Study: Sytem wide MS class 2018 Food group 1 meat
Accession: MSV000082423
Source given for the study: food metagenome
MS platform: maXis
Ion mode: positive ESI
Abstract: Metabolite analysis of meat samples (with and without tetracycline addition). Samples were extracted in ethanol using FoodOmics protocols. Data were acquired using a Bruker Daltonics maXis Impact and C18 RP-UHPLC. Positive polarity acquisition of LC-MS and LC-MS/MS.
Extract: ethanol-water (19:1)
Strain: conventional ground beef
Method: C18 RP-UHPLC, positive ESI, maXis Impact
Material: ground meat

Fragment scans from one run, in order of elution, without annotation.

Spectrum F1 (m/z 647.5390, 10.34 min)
m/z: 167.154 intensity: 5.1; m/z: 216.922 intensity: 3.2; m/z: 335.223 intensity: 6.2; m/z: 363.297 intensity: 3.3; m/z: 393.310 intensity: 3.4; m/z: 479.366 intensity: 5.6; m/z: 535.401 intensity: 3.6; m/z: 577.461 intensity: 5.7; m/z: 578.452 intensity: 3.9; m/z: 579.464 intensity: 12.1; m/z: 580.468 intensity: 5.1; m/z: 645.469 intensity: 31.4; m/z: 647.536 intensity: 100.0

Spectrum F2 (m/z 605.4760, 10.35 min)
m/z: 200.954 intensity: 11.6; m/z: 283.227 intensity: 7.6; m/z: 293.209 intensity: 6.7; m/z: 351.251 intensity: 4.8; m/z: 557.508 intensity: 9.1; m/z: 602.447 intensity: 14.9; m/z: 603.462 intensity: 91.5; m/z: 605.476 intensity: 100.0

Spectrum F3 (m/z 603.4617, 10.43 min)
m/z: 90.977 intensity: 2.7; m/z: 158.963 intensity: 3.4; m/z: 200.952 intensity: 3.3; m/z: 284.814 intensity: 3.4; m/z: 295.228 intensity: 2.9; m/z: 311.266 intensity: 3.4; m/z: 319.227 intensity: 2.9; m/z: 321.238 intensity: 8.1; m/z: 322.248 intensity: 2.9; m/z: 601.449 intensity: 11.9; m/z: 601.530 intensity: 11.6; m/z: 603.463 intensity: 100.0

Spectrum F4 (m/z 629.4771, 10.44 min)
m/z: 158.968 intensity: 4.4; m/z: 627.467 intensity: 17.7; m/z: 629.478 intensity: 100.0

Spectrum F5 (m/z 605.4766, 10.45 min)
m/z: 200.951 intensity: 7.5; m/z: 283.237 intensity: 3.0; m/z: 293.208 intensity: 2.6; m/z: 295.228 intensity: 3.2; m/z: 311.262 intensity: 3.9; m/z: 319.224 intensity: 3.0; m/z: 321.240 intensity: 11.0; m/z: 337.272 intensity: 2.4; m/z: 339.296 intensity: 2.8; m/z: 347.213 intensity: 2.6; m/z: 377.272 intensity: 3.8; m/z: 573.484 intensity: 2.9; m/z: 602.516 intensity: 7.1; m/z: 603.354 intensity: 3.4; m/z: 603.463 intensity: 100.0; m/z: 605.477 intensity: 96.3

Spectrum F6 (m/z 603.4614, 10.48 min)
m/z: 200.953 intensity: 3.2; m/z: 265.181 intensity: 3.1; m/z: 284.815 intensity: 3.3; m/z: 285.242 intensity: 2.4; m/z: 285.811 intensity: 3.0; m/z: 293.211 intensity: 6.4; m/z: 319.227 intensity: 3.2; m/z: 353.804 intensity: 2.0; m/z: 532.413 intensity: 2.7; m/z: 601.456 intensity: 6.5; m/z: 601.531 intensity: 15.5; m/z: 603.461 intensity: 100.0

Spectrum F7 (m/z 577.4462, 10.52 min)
m/z: 184.891 intensity: 6.0; m/z: 252.874 intensity: 3.5; m/z: 293.209 intensity: 5.6; m/z: 575.427 intensity: 6.7; m/z: 577.446 intensity: 100.0

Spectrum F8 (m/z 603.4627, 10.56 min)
m/z: 200.950 intensity: 2.0; m/z: 293.208 intensity: 4.0; m/z: 319.226 intensity: 2.2; m/z: 532.402 intensity: 2.6; m/z: 601.440 intensity: 4.5; m/z: 601.530 intensity: 18.4; m/z: 603.463 intensity: 100.0

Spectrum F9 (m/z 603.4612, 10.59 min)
m/z: 265.176 intensity: 3.0; m/z: 284.814 intensity: 2.5; m/z: 293.207 intensity: 3.7; m/z: 319.227 intensity: 3.4; m/z: 601.467 intensity: 8.6; m/z: 601.530 intensity: 31.8; m/z: 603.463 intensity: 100.0

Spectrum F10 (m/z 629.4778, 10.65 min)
m/z: 158.961 intensity: 2.1; m/z: 184.889 intensity: 2.0; m/z: 291.195 intensity: 3.4; m/z: 293.210 intensity: 5.4; m/z: 294.214 intensity: 1.6; m/z: 337.276 intensity: 1.7; m/z: 339.284 intensity: 2.2; m/z: 349.237 intensity: 1.7; m/z: 627.467 intensity: 3.0; m/z: 629.476 intensity: 100.0

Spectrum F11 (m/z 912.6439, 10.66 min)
m/z: 605.482 intensity: 1.1; m/z: 912.642 intensity: 100.0

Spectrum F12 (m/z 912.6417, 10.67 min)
m/z: 912.640 intensity: 100.0
